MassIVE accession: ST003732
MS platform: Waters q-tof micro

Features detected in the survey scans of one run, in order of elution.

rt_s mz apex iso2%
90 336.325 1.4e3 -
90 376.318 2.4e3 -
90 392.292 2.4e3 -
92 326.306 2.9e3 -
92 251.238 2.0e3 -
94 436.356 4.2e3 -
95 256.264 2.3e3 -
96 430.389 4.6e3 -
96 363.180 1.5e3 -
97 431.385 8.7e3 -
97 426.287 1.5e3 -
97 266.152 3.1e3 -
97 210.185 2.7e3 -
97 95.086 2.2e3 -
97 191.143 2.2e3 -
97 251.180 2.1e3 -
97 181.159 1.4e3 -
97 109.101 2.5e3 -
97 524.392 2.0e3 -
97 193.159 7.6e3 -
97 221.176 7.1e3 -
97 237.150 6.3e3 -
97 211.170 3.7e3 -
97 147.117 1.9e3 -
97 133.101 1.7e3 -
97 244.190 1.7e3 -
98 250.178 1.1e4 -
98 266.172 6.5e3 -
98 173.133 6.0e3 -
98 226.181 3.9e3 -
98 209.154 3.4e3 -
98 222.182 2.9e3 -
98 422.268 2.2e3 -
98 149.133 1.7e3 -
98 209.176 1.5e3 -
98 282.280 7.8e3 -
98 362.304 3.3e3 -
98 163.149 3.2e3 -
98 432.388 2.2e3 -
98 131.085 1.4e3 -
98 107.086 1.4e3 -
98 406.293 2.5e3 -
99 220.168 1.4e3 -
99 482.325 2.0e3 -
99 369.384 3.2e3 -
99 430.375 1.7e3 -
102 538.391 2.0e3 -
103 362.304 3.1e3 -
103 266.172 5.1e3 -
103 211.170 2.6e3 -
103 109.102 2.1e3 -
103 222.180 1.6e3 -
103 431.385 6.9e3 -
103 508.377 6.8e3 -
103 198.186 2.8e3 -
103 173.133 2.7e3 -
103 227.166 1.8e3 -
103 209.155 1.4e3 -
104 250.178 9.6e3 -
104 237.150 6.6e3 -
104 163.149 5.0e3 -
104 425.288 2.2e3 -
104 133.101 1.6e3 -
104 95.086 1.6e3 -
104 175.149 8.0e3 -
104 408.310 7.8e3 -
104 221.176 7.2e3 -
104 193.159 6.1e3 -
104 181.159 5.1e3 -
104 244.191 3.1e3 -
104 220.168 1.9e3 -
104 430.362 1.8e3 -
104 147.117 1.4e3 -
104 226.181 1.8e3 -
105 266.151 2.2e3 -
105 446.420 1.4e3 -
108 402.394 6.0e3 -
108 510.392 1.8e3 -
109 104.107 1.6e3 -
110 359.368 2.2e3 -
110 358.369 9.0e3 -
111 338.343 2.5e3 -
112 384.384 3.0e3 -
114 591.451 3.0e3 -
115 301.212 1.6e3 -
116 338.343 2.3e3 -
116 416.408 1.3e3 -
118 456.404 2.2e3 -
124 971.561 1.6e3 -
126 284.295 2.4e3 -
127 293.284 3.2e3 -
128 332.293 2.8e3 -
132 319.300 5.6e3 -
133 336.327 7.9e3 -
133 436.344 9.6e3 4
133 279.160 7.2e3 5
134 724.257 1.3e3 -
134 679.364 2.2e3 -
134 621.312 8.8e3 8
134 643.294 2.3e3 -
